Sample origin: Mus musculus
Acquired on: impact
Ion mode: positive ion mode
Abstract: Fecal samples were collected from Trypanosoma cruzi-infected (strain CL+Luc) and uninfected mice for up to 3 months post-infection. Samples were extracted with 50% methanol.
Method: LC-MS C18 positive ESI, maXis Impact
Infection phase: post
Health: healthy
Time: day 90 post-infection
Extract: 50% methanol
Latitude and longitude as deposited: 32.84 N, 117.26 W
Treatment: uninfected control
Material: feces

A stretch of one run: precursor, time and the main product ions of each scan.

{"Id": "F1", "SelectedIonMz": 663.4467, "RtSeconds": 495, "masses": [117.097, 389.251, 433.240, 607.368, 447.289, 634.932, 375.204, 661.455, 186.127, 157.110, 313.200, 103.042, 638.497, 549.324, 233.180, 108.092, 634.430, 491.285], "heights": [100, 72, 72, 70, 52, 50, 48, 47, 45, 43, 43, 42, 41, 40, 36, 33, 33, 32]}

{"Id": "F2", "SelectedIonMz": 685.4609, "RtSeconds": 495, "masses": [117.095, 175.137, 186.127, 401.343, 131.075, 313.199, 535.310, 331.214, 233.178, 389.254, 205.111, 87.049, 361.183, 157.128, 477.269, 255.158, 157.108, 419.227], "heights": [100, 73, 60, 58, 58, 55, 47, 46, 44, 37, 35, 33, 33, 31, 30, 29, 27, 27]}

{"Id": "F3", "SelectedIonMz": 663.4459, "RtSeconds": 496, "masses": [117.093, 103.044, 175.139, 375.200, 549.330, 447.293, 634.426, 313.199, 607.366, 233.181, 491.283, 660.432, 389.239, 87.050, 255.160, 99.085, 186.128, 661.481], "heights": [100, 67, 60, 45, 43, 42, 40, 38, 36, 35, 31, 30, 28, 27, 26, 26, 26, 25]}

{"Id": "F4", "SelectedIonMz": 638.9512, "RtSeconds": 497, "masses": [117.095, 175.139, 99.085, 389.248, 447.294, 447.259, 87.049, 157.126, 612.414, 621.397, 233.179, 448.262, 612.915, 636.079, 635.736, 186.128, 115.080, 637.449], "heights": [100, 45, 37, 30, 26, 25, 25, 24, 24, 23, 22, 21, 20, 19, 17, 16, 16, 16]}

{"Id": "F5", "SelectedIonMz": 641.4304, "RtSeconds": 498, "masses": [612.414, 117.094, 175.136, 563.341, 447.296, 186.128, 233.179, 505.295, 99.086, 389.255, 389.220, 447.254, 313.202, 621.385, 157.105, 117.060, 331.175, 331.213], "heights": [100, 93, 72, 54, 42, 41, 40, 37, 35, 33, 32, 31, 30, 28, 28, 28, 28, 21]}

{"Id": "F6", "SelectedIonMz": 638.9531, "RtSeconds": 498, "masses": [117.096, 175.136, 612.416, 233.178, 563.341, 447.257, 612.918, 635.732, 621.378, 635.416, 389.254, 447.300, 313.201, 99.084, 389.221, 505.307, 331.217, 115.077], "heights": [100, 56, 47, 38, 36, 35, 35, 33, 31, 31, 27, 26, 24, 23, 22, 21, 18, 17]}

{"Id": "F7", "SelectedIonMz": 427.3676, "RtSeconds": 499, "masses": [165.094, 149.100, 205.127, 177.094, 191.110, 166.098, 163.115, 203.107, 137.102, 219.139, 175.116, 109.105, 135.085, 187.115, 231.142, 159.085, 95.089, 233.157], "heights": [100, 26, 15, 10, 9, 8, 8, 8, 7, 5, 5, 4, 4, 4, 4, 3, 3, 3]}

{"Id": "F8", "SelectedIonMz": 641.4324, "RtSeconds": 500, "masses": [117.096, 612.419, 175.135, 389.219, 563.345, 612.912, 115.080, 371.244, 389.253, 621.387, 505.300, 117.059, 447.294, 157.126, 447.255, 313.203, 99.086, 89.064], "heights": [100, 95, 69, 59, 50, 50, 41, 40, 40, 40, 39, 38, 38, 35, 34, 34, 33, 29]}

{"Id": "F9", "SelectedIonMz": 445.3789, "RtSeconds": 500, "masses": [165.095, 205.126, 163.115, 427.356, 191.110, 177.096, 149.100, 203.148, 203.114, 123.121, 121.107, 166.097, 206.128, 135.121, 428.370, 107.090, 95.092, 219.141], "heights": [100, 22, 16, 12, 10, 10, 9, 9, 7, 7, 7, 7, 7, 7, 6, 6, 6, 6]}

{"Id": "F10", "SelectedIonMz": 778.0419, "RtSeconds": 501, "masses": [117.095, 774.518, 175.135, 775.021, 774.012, 233.180, 99.085, 157.107, 157.125, 725.430, 493.259, 186.127, 775.516, 447.296, 115.080, 667.386, 389.252, 87.048], "heights": [100, 85, 63, 49, 32, 30, 28, 27, 23, 22, 20, 20, 20, 19, 18, 18, 17, 17]}

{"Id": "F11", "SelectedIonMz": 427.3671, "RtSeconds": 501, "masses": [165.095, 205.126, 191.111, 149.099, 177.095, 166.098, 203.109, 137.100, 163.118, 175.116, 135.086, 109.105, 219.141, 107.088, 203.148, 206.128, 139.080, 217.126], "heights": [100, 20, 18, 14, 13, 13, 11, 10, 9, 8, 4, 4, 4, 4, 4, 4, 4, 4]}

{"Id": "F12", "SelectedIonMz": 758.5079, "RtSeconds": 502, "masses": [117.096, 175.137, 233.179, 186.128, 739.444, 681.400, 389.253, 157.108, 623.362, 313.201, 565.314, 99.085, 447.297, 157.128, 449.238, 391.195, 158.078, 215.152], "heights": [100, 72, 58, 53, 50, 41, 41, 39, 38, 34, 32, 31, 31, 29, 28, 27, 27, 26]}

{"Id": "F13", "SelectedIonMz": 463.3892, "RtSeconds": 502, "masses": [165.095, 427.359, 205.126, 177.094, 191.110, 231.141, 149.098, 166.099, 203.111, 219.143, 428.362, 217.123, 163.117, 179.111, 233.154, 109.105, 137.099, 150.105], "heights": [100, 24, 18, 12, 11, 11, 10, 10, 8, 8, 8, 6, 6, 5, 4, 4, 4, 4]}

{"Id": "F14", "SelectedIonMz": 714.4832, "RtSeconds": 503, "masses": [175.137, 117.096, 535.307, 447.296, 157.108, 389.255, 709.434, 103.044, 593.354, 313.199, 87.050, 186.127, 477.268, 651.395, 99.086, 361.185, 331.211, 419.225], "heights": [100, 88, 56, 54, 52, 52, 51, 49, 48, 45, 37, 36, 34, 34, 32, 29, 29, 29]}

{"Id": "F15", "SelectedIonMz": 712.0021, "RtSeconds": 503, "masses": [117.096, 175.136, 233.178, 157.107, 389.252, 103.044, 361.184, 651.392, 535.311, 593.348, 709.441, 313.201, 447.292, 157.126, 87.049, 477.271, 115.079, 205.112], "heights": [100, 79, 58, 40, 40, 38, 38, 36, 32, 31, 31, 30, 27, 27, 27, 26, 26, 24]}

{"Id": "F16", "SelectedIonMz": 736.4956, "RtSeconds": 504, "masses": [117.096, 175.136, 233.177, 447.295, 186.127, 389.252, 695.418, 313.203, 103.043, 157.107, 521.291, 463.254, 637.376, 331.210, 115.079, 157.124, 405.211, 99.085], "heights": [100, 65, 43, 42, 41, 38, 34, 29, 27, 26, 24, 23, 23, 23, 22, 22, 21, 20]}

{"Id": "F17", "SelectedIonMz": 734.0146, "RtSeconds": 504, "masses": [117.096, 175.135, 233.178, 730.494, 115.081, 87.050, 157.124, 186.128, 389.252, 447.294, 157.111, 730.997, 108.090, 103.043, 331.211, 521.291, 621.423, 695.413], "heights": [100, 48, 37, 33, 30, 27, 27, 26, 25, 21, 21, 21, 19, 18, 15, 15, 15, 15]}

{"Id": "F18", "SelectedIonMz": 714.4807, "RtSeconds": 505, "masses": [117.095, 175.137, 709.441, 419.226, 157.109, 651.390, 103.045, 477.272, 186.126, 447.292, 389.254, 361.185, 593.354, 313.200, 535.314, 233.178, 331.215, 99.085], "heights": [100, 90, 71, 59, 59, 56, 53, 53, 45, 45, 44, 44, 41, 41, 41, 39, 35, 34]}

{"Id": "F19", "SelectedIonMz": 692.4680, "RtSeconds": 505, "masses": [117.096, 175.136, 389.253, 233.178, 103.044, 491.283, 433.243, 665.415, 447.291, 157.107, 607.369, 157.126, 375.198, 371.239, 99.086, 663.446, 549.332, 186.128], "heights": [100, 57, 34, 33, 33, 32, 30, 29, 29, 26, 26, 25, 23, 20, 20, 20, 19, 18]}

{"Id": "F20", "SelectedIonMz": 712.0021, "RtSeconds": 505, "masses": [117.095, 175.137, 709.441, 233.177, 708.480, 389.252, 157.125, 419.226, 186.127, 147.069, 99.085, 593.349, 535.307, 651.387, 709.117, 361.188, 708.978, 205.111], "heights": [100, 98, 60, 46, 46, 44, 44, 43, 39, 35, 33, 32, 31, 31, 29, 28, 28, 26]}

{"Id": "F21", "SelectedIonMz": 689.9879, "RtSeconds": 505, "masses": [117.095, 175.137, 233.179, 157.125, 103.042, 389.254, 665.408, 87.048, 375.201, 157.111, 491.281, 549.327, 433.241, 99.086, 255.158, 607.381, 186.126, 108.090], "heights": [100, 55, 43, 42, 35, 28, 28, 28, 28, 26, 24, 23, 21, 21, 20, 19, 19, 18]}

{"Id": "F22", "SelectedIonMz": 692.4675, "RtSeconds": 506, "masses": [117.095, 175.137, 447.293, 103.043, 99.085, 375.202, 549.328, 665.404, 491.283, 607.366, 433.243, 389.250, 233.179, 157.126, 186.128, 313.201, 663.452, 157.111], "heights": [100, 82, 48, 48, 45, 40, 40, 38, 37, 36, 36, 35, 35, 29, 26, 26, 25, 23]}

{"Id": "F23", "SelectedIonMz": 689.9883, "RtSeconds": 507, "masses": [175.135, 117.096, 103.044, 607.372, 157.127, 233.177, 433.242, 549.332, 99.085, 375.202, 115.081, 491.288, 665.417, 389.252, 505.339, 447.295, 177.116, 108.090], "heights": [100, 97, 85, 73, 68, 67, 62, 59, 58, 54, 52, 50, 48, 47, 47, 46, 44, 39]}

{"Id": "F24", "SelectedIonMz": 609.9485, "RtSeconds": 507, "masses": [369.354, 370.358, 203.183, 285.261, 149.136, 189.167, 243.214, 217.198, 205.198, 257.229, 135.121, 163.152, 179.184, 259.243, 137.137, 121.106, 123.122, 109.106], "heights": [100, 29, 15, 14, 14, 13, 12, 11, 11, 11, 10, 9, 9, 8, 8, 8, 7, 7]}

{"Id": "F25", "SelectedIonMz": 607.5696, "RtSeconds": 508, "masses": [369.354, 370.358, 285.261, 257.230, 135.121, 149.136, 189.168, 203.183, 243.214, 205.199, 163.152, 109.106, 179.183, 123.121, 217.198, 259.245, 177.168, 175.151], "heights": [100, 31, 14, 13, 12, 12, 12, 12, 11, 11, 10, 10, 9, 9, 8, 8, 7, 7]}

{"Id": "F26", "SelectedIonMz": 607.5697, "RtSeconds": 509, "masses": [369.354, 370.357, 257.229, 285.260, 149.137, 135.121, 203.184, 189.167, 205.199, 109.106, 217.199, 179.183, 121.105, 123.122, 163.152, 95.091, 243.214, 175.152], "heights": [100, 32, 17, 16, 16, 14, 14, 13, 12, 12, 11, 11, 10, 9, 9, 9, 8, 8]}

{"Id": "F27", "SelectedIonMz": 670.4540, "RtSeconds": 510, "masses": [117.095, 175.136, 563.340, 117.060, 447.258, 505.305, 233.179, 389.220, 641.945, 621.384, 389.250, 157.127, 641.434, 99.085, 157.108, 313.202, 186.118, 331.209], "heights": [100, 85, 84, 75, 73, 69, 54, 51, 50, 45, 45, 43, 37, 34, 34, 34, 31, 31]}

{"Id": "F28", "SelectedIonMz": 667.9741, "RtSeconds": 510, "masses": [665.098, 664.768, 117.095, 175.137, 665.433, 447.260, 389.256, 641.442, 117.058, 664.447, 233.180, 641.936, 389.223, 115.079, 621.408, 505.302, 563.342, 665.766], "heights": [100, 87, 76, 70, 60, 53, 52, 45, 37, 35, 33, 32, 31, 29, 29, 27, 26, 24]}

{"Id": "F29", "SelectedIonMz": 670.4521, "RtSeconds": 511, "masses": [117.095, 641.939, 175.136, 389.254, 447.259, 621.381, 563.340, 389.218, 157.108, 233.179, 505.297, 505.337, 447.292, 186.126, 87.049, 115.080, 641.434, 331.215], "heights": [100, 81, 65, 59, 52, 51, 51, 46, 44, 43, 40, 36, 36, 34, 32, 30, 29, 29]}

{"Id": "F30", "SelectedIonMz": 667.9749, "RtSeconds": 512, "masses": [665.100, 664.765, 665.439, 175.136, 664.449, 117.095, 505.300, 563.339, 641.440, 389.258, 664.951, 447.263, 117.059, 621.385, 641.937, 157.111, 665.773, 175.101], "heights": [100, 88, 74, 52, 50, 47, 30, 27, 26, 26, 24, 23, 22, 21, 21, 18, 18, 16]}

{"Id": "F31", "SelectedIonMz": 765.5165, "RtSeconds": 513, "masses": [117.096, 175.137, 186.129, 389.254, 233.178, 753.462, 405.212, 505.334, 637.381, 447.295, 579.334, 157.109, 695.428, 521.297, 463.253, 313.202, 157.125, 103.044], "heights": [100, 86, 56, 54, 50, 48, 42, 41, 41, 40, 39, 39, 38, 32, 32, 30, 23, 21]}

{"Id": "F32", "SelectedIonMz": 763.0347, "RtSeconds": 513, "masses": [117.095, 175.136, 233.177, 157.126, 695.421, 637.376, 389.258, 186.127, 753.457, 103.043, 759.513, 447.296, 505.338, 579.333, 157.110, 291.221, 115.079, 463.252], "heights": [100, 94, 38, 31, 29, 27, 27, 26, 24, 22, 22, 21, 21, 20, 19, 18, 17, 16]}

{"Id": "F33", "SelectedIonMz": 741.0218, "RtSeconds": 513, "masses": [117.095, 175.136, 447.296, 233.180, 389.255, 99.085, 157.126, 115.079, 186.127, 103.044, 737.498, 157.109, 651.392, 593.352, 108.089, 505.335, 563.384, 535.311], "heights": [100, 82, 55, 52, 44, 41, 36, 34, 33, 32, 30, 30, 30, 28, 27, 27, 22, 22]}

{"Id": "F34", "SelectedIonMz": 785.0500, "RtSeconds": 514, "masses": [117.095, 781.528, 175.137, 781.031, 782.025, 233.178, 186.127, 739.445, 157.125, 99.085, 157.109, 115.080, 681.407, 87.048, 782.524, 447.299, 389.250, 331.211], "heights": [100, 85, 57, 44, 41, 40, 32, 31, 30, 29, 24, 23, 22, 21, 19, 18, 18, 17]}

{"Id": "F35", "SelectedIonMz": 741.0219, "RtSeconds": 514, "masses": [117.096, 175.137, 233.178, 389.253, 447.294, 99.085, 157.125, 186.127, 103.044, 108.090, 535.317, 87.050, 115.079, 709.440, 505.334, 157.106, 651.391, 563.379], "heights": [100, 72, 51, 36, 34, 28, 27, 25, 23, 23, 22, 21, 21, 21, 21, 21, 21, 20]}

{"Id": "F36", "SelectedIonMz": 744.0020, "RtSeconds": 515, "masses": [117.094, 175.137, 389.253, 186.128, 709.436, 447.294, 233.175, 477.267, 505.334, 535.309, 593.351, 157.107, 651.390, 157.126, 419.226, 331.211, 103.043, 115.080], "heights": [100, 88, 65, 57, 44, 44, 42, 36, 36, 34, 33, 33, 32, 32, 30, 29, 28, 27]}

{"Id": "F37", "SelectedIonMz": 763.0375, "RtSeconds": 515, "masses": [117.095, 175.137, 759.522, 157.124, 233.179, 753.461, 579.338, 505.336, 103.044, 99.085, 405.210, 695.420, 108.090, 137.110, 157.107, 389.251, 637.381, 760.518], "heights": [100, 91, 74, 61, 52, 42, 33, 33, 32, 32, 30, 30, 29, 29, 28, 28, 26, 26]}

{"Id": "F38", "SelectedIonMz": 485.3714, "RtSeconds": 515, "masses": [483.347, 482.374, 483.269], "heights": [100, 8, 4]}

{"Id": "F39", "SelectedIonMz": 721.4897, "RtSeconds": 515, "masses": [117.095, 175.135, 186.128, 103.043, 233.177, 389.252, 99.085, 665.405, 108.091, 157.126, 607.365, 549.328, 447.294, 115.081, 313.202, 375.198, 331.211, 157.110], "heights": [100, 72, 46, 45, 43, 43, 42, 40, 39, 38, 31, 31, 30, 29, 28, 28, 27, 26]}

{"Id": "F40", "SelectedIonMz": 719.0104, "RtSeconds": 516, "masses": [175.137, 117.096, 389.250, 233.178, 103.042, 665.413, 186.128, 375.205, 491.284, 87.049, 447.290, 115.080, 99.085, 157.125, 433.243, 549.328, 607.372, 161.086], "heights": [100, 72, 44, 44, 34, 33, 32, 32, 31, 29, 29, 29, 27, 27, 26, 25, 25, 23]}

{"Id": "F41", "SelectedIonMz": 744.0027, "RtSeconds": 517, "masses": [175.136, 117.095, 447.294, 389.255, 233.178, 361.189, 651.394, 505.337, 186.128, 157.127, 313.201, 331.214, 99.085, 709.432, 563.378, 115.079, 157.108, 737.502], "heights": [100, 89, 65, 60, 51, 50, 50, 50, 45, 42, 41, 41, 40, 38, 37, 34, 33, 32]}

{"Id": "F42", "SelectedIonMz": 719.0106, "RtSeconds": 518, "masses": [117.095, 175.136, 447.300, 233.176, 389.255, 186.126, 375.201, 715.481, 157.108, 665.409, 103.044, 157.124, 433.240, 491.288, 607.372, 161.084, 313.204, 331.210], "heights": [100, 91, 49, 48, 43, 43, 39, 38, 37, 37, 36, 33, 32, 32, 32, 31, 30, 27]}

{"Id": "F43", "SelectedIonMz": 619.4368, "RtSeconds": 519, "masses": [117.096, 175.137, 389.255, 505.336, 133.091, 447.291, 563.375, 597.348, 87.050, 484.296, 233.178, 481.259, 540.004, 600.376, 89.064, 157.126, 166.096, 331.214], "heights": [100, 59, 52, 47, 37, 32, 30, 30, 28, 26, 26, 23, 21, 20, 20, 20, 19, 19]}

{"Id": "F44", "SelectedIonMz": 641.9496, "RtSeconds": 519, "masses": [447.297, 117.096, 389.253, 505.336, 175.137, 640.427, 331.212, 186.125, 448.302, 563.382, 640.081, 233.177, 313.200, 371.244, 255.161, 157.116, 177.120, 115.082], "heights": [100, 95, 90, 83, 75, 75, 49, 44, 41, 36, 36, 36, 33, 28, 27, 26, 24, 23]}

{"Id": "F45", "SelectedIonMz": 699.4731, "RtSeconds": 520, "masses": [117.095, 447.259, 175.135, 389.256, 157.109, 133.090, 679.435, 233.177, 99.085, 505.303, 186.128, 563.365, 389.216, 621.384, 117.058, 505.331, 175.101, 89.065], "heights": [100, 81, 77, 67, 63, 60, 58, 56, 54, 53, 51, 51, 50, 49, 45, 44, 42, 39]}

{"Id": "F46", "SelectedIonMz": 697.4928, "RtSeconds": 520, "masses": [117.096, 175.137, 447.260, 679.430, 389.254, 99.083, 505.306, 115.080, 117.058, 215.148, 157.126, 233.178, 133.089, 563.350, 157.108, 670.464, 621.389, 670.957], "heights": [100, 74, 40, 32, 32, 31, 30, 25, 24, 24, 23, 23, 23, 22, 21, 21, 21, 21]}

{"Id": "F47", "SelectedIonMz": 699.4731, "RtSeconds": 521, "masses": [117.095, 175.137, 389.255, 447.290, 233.179, 117.059, 505.304, 679.426, 157.126, 505.337, 389.214, 186.127, 157.108, 621.391, 133.089, 99.084, 563.340, 639.764], "heights": [100, 90, 78, 64, 62, 62, 52, 50, 46, 41, 40, 36, 32, 29, 29, 28, 28, 25]}

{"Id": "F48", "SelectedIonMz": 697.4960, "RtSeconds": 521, "masses": [117.095, 175.136, 447.260, 447.298, 389.250, 563.348, 99.085, 505.330, 389.220, 157.124, 621.380, 313.200, 233.175, 679.415, 108.091, 157.108, 115.080, 670.451], "heights": [100, 88, 62, 62, 55, 52, 42, 41, 38, 38, 36, 35, 35, 35, 31, 31, 29, 28]}

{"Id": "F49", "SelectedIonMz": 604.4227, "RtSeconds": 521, "masses": [117.096, 175.137, 389.253, 447.293, 133.090, 331.211, 563.373, 448.299, 313.200, 371.239, 505.335, 115.080, 437.239, 553.328, 601.381, 495.276, 233.174, 491.307], "heights": [100, 97, 91, 90, 72, 62, 58, 55, 54, 48, 47, 47, 47, 42, 42, 41, 40, 40]}

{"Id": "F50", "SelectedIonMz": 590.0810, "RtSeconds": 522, "masses": [389.251, 117.095, 505.338, 175.136, 447.296, 133.090, 115.079, 331.214, 393.211, 509.293, 411.251, 177.117, 89.065, 451.254, 390.257, 313.202, 99.084, 233.175], "heights": [100, 91, 74, 58, 58, 49, 45, 44, 37, 30, 30, 28, 28, 28, 27, 27, 26, 25]}

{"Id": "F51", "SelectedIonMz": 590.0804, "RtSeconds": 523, "masses": [117.095, 175.136, 447.293, 389.253, 393.208, 313.199, 133.093, 451.251, 509.291, 331.211, 505.329, 567.339, 563.375, 89.066, 177.115, 255.157, 411.249, 448.296], "heights": [100, 81, 76, 69, 66, 54, 49, 42, 39, 38, 37, 35, 34, 33, 32, 28, 27, 25]}

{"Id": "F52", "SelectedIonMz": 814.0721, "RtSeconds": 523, "masses": [175.136, 117.095, 810.544, 115.081, 447.294, 99.085, 233.179, 157.126, 681.406, 186.126, 810.045, 811.044, 313.201, 739.444, 215.153, 389.254, 565.324, 158.080], "heights": [100, 99, 70, 42, 39, 38, 36, 34, 32, 32, 32, 29, 28, 26, 25, 25, 24, 22]}

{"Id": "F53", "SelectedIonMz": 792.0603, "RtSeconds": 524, "masses": [117.095, 175.136, 233.178, 157.126, 389.254, 186.129, 115.080, 695.417, 99.084, 157.108, 103.043, 753.456, 108.090, 447.292, 331.213, 87.048, 505.333, 579.329], "heights": [100, 72, 55, 50, 36, 35, 34, 33, 32, 31, 29, 28, 26, 26, 26, 25, 24, 23]}

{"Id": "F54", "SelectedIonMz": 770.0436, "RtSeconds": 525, "masses": [175.137, 117.095, 389.253, 233.177, 157.107, 186.128, 157.125, 651.399, 767.474, 447.292, 108.090, 709.429, 87.050, 505.339, 419.226, 593.354, 331.209, 103.043], "heights": [100, 92, 52, 46, 44, 44, 38, 35, 35, 33, 31, 26, 26, 26, 25, 24, 23, 22]}

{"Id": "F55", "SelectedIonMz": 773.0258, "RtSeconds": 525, "masses": [175.136, 117.096, 709.434, 767.476, 186.128, 233.178, 505.335, 447.295, 157.108, 389.252, 651.395, 593.356, 157.126, 99.085, 419.229, 535.315, 313.201, 103.044], "heights": [100, 95, 56, 49, 49, 48, 44, 44, 43, 38, 37, 34, 34, 34, 29, 29, 28, 25]}

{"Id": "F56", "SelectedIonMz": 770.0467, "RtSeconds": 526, "masses": [117.095, 175.136, 233.177, 99.085, 767.481, 447.295, 115.079, 389.250, 477.270, 103.044, 361.185, 186.127, 709.439, 419.225, 157.127, 651.393, 505.332, 535.313], "heights": [100, 83, 49, 38, 37, 35, 35, 31, 30, 30, 29, 29, 28, 28, 27, 27, 25, 25]}

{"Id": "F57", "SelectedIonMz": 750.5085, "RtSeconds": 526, "masses": [747.824, 747.487, 117.095, 175.136, 748.153, 389.252, 447.296, 748.493, 233.178, 665.409, 723.450, 186.127, 433.245, 549.322, 505.342, 607.364, 103.042, 157.127], "heights": [100, 93, 67, 53, 43, 41, 40, 39, 37, 34, 30, 30, 30, 29, 26, 25, 23, 23]}

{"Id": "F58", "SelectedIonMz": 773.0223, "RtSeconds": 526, "masses": [117.095, 175.137, 186.127, 389.251, 593.352, 157.124, 767.478, 447.298, 709.437, 505.336, 651.398, 477.269, 361.182, 535.311, 157.110, 419.224, 331.211, 103.044], "heights": [100, 74, 60, 52, 51, 45, 42, 39, 39, 38, 38, 37, 37, 37, 35, 33, 28, 27]}

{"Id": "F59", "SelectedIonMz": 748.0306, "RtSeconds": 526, "masses": [745.180, 744.846, 745.515, 117.095, 175.137, 745.849, 233.178, 157.125, 389.250, 103.044, 447.295, 115.079, 108.090, 433.240, 186.128, 607.369, 491.283, 746.188], "heights": [100, 81, 68, 57, 40, 31, 22, 21, 18, 17, 17, 16, 14, 14, 14, 13, 12, 12]}

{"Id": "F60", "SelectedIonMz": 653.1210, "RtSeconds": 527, "masses": [117.094, 133.090, 175.136, 447.294, 389.254, 595.390, 233.173, 505.336, 177.116, 641.373, 99.085, 651.419, 371.239, 331.211, 650.428, 563.376, 115.080, 506.312], "heights": [100, 92, 90, 83, 76, 64, 63, 58, 56, 53, 52, 48, 48, 47, 45, 44, 42, 41]}

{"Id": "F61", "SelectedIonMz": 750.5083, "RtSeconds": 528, "masses": [747.821, 748.151, 747.486, 117.095, 175.137, 447.295, 748.487, 389.252, 665.407, 549.322, 233.176, 103.043, 186.127, 157.110, 723.449, 157.126, 505.332, 99.085], "heights": [100, 83, 76, 72, 56, 46, 43, 40, 36, 34, 33, 32, 32, 31, 29, 27, 27, 26]}

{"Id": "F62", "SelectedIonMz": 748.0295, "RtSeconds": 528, "masses": [745.182, 744.846, 745.515, 117.095, 175.136, 745.850, 447.295, 233.178, 157.126, 723.446, 505.334, 389.253, 99.085, 491.288, 108.090, 115.080, 746.185, 665.406], "heights": [100, 78, 64, 34, 32, 28, 19, 18, 16, 15, 14, 14, 12, 11, 11, 11, 11, 10]}

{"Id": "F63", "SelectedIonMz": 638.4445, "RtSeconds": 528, "masses": [117.096, 175.138, 389.254, 447.294, 233.174, 157.126, 87.050, 621.424, 177.115, 115.080, 505.338, 635.403, 563.380, 133.091, 89.065, 99.084, 166.094, 186.126], "heights": [100, 60, 47, 44, 43, 38, 35, 35, 33, 30, 30, 28, 27, 26, 25, 24, 22, 22]}

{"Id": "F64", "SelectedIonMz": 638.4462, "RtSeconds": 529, "masses": [117.095, 389.251, 563.374, 177.117, 175.137, 447.294, 133.091, 505.334, 597.347, 233.175, 331.213, 99.084, 621.418, 313.196, 89.064, 115.080, 371.241, 481.263], "heights": [100, 46, 38, 37, 36, 36, 34, 32, 31, 29, 28, 27, 26, 24, 23, 21, 20, 19]}

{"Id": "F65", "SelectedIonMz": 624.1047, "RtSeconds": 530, "masses": [622.029, 117.096, 175.136, 389.252, 133.090, 447.292, 89.066, 495.276, 611.370, 563.378, 621.410, 233.179, 437.233, 540.012, 505.333, 177.118, 87.047, 157.126], "heights": [100, 32, 29, 19, 19, 19, 16, 14, 14, 14, 14, 13, 13, 12, 12, 12, 10, 10]}

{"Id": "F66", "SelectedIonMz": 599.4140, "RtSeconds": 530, "masses": [117.095, 596.057, 596.393, 596.725, 389.252, 447.296, 175.137, 563.382, 363.163, 87.049, 133.090, 505.335, 331.210, 597.062, 89.064, 454.260, 371.244, 157.110], "heights": [100, 100, 96, 73, 73, 59, 56, 43, 43, 40, 38, 35, 34, 33, 30, 28, 28, 27]}

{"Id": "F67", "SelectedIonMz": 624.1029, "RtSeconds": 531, "masses": [622.032, 117.095, 447.296, 505.338, 175.137, 389.249, 611.364, 621.419, 99.084, 553.326, 133.090, 563.379, 89.064, 371.242, 540.007, 177.116, 495.276, 157.127], "heights": [100, 31, 27, 27, 24, 23, 19, 17, 16, 14, 14, 14, 13, 12, 12, 11, 11, 11]}

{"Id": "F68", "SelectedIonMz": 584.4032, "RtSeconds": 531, "masses": [582.370, 581.718, 117.095, 299.141, 582.870, 582.050, 389.254, 581.383, 447.292, 103.044, 175.137, 505.337, 435.224, 313.203, 377.177, 371.243, 490.295, 115.080], "heights": [100, 82, 60, 57, 53, 45, 45, 44, 44, 35, 32, 31, 28, 27, 26, 22, 22, 22]}

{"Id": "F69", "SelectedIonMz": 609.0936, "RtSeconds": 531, "masses": [117.096, 447.297, 389.252, 133.088, 505.333, 175.136, 115.080, 393.213, 89.064, 331.209, 233.180, 567.339, 563.380, 99.085, 87.049, 186.130, 313.200, 451.249], "heights": [100, 85, 79, 68, 66, 65, 45, 45, 42, 41, 41, 41, 40, 32, 29, 29, 28, 28]}

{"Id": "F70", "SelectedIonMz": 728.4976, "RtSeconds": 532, "masses": [117.095, 175.137, 186.129, 563.346, 447.298, 621.382, 117.058, 389.217, 389.255, 505.332, 447.263, 157.125, 157.107, 679.430, 233.178, 99.083, 331.211, 371.242], "heights": [100, 56, 50, 40, 38, 37, 36, 34, 33, 33, 33, 30, 27, 26, 24, 23, 22, 21]}

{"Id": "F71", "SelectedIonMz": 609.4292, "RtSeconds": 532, "masses": [117.096, 447.292, 389.252, 505.334, 175.136, 115.080, 133.089, 393.216, 451.249, 89.066, 563.376, 313.202, 233.178, 527.331, 567.344, 331.211, 99.084, 157.126], "heights": [100, 89, 88, 70, 64, 63, 57, 51, 41, 41, 39, 39, 38, 34, 33, 31, 30, 27]}

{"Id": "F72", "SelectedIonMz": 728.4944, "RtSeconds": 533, "masses": [117.096, 175.137, 447.262, 157.126, 233.179, 447.291, 679.427, 389.249, 505.303, 505.337, 99.085, 563.344, 186.126, 331.211, 389.221, 117.059, 621.398, 313.203], "heights": [100, 83, 48, 41, 40, 39, 38, 35, 34, 34, 32, 29, 28, 27, 26, 26, 23, 22]}

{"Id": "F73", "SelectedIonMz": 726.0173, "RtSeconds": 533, "masses": [175.136, 117.095, 233.178, 99.085, 389.249, 447.257, 505.301, 157.127, 563.339, 157.107, 621.377, 679.422, 115.079, 447.294, 505.334, 722.498, 87.048, 108.089], "heights": [100, 94, 50, 45, 41, 40, 38, 33, 32, 32, 32, 32, 31, 31, 29, 28, 26, 23]}

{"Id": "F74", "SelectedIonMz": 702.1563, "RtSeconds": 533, "masses": [699.476, 699.975, 117.095, 133.091, 700.476, 175.137, 177.116, 87.049, 644.438, 233.178, 667.430, 670.966, 695.443, 363.200, 115.079, 695.095, 144.080, 166.094], "heights": [100, 85, 78, 56, 53, 51, 33, 33, 27, 22, 20, 19, 19, 18, 18, 18, 17, 17]}
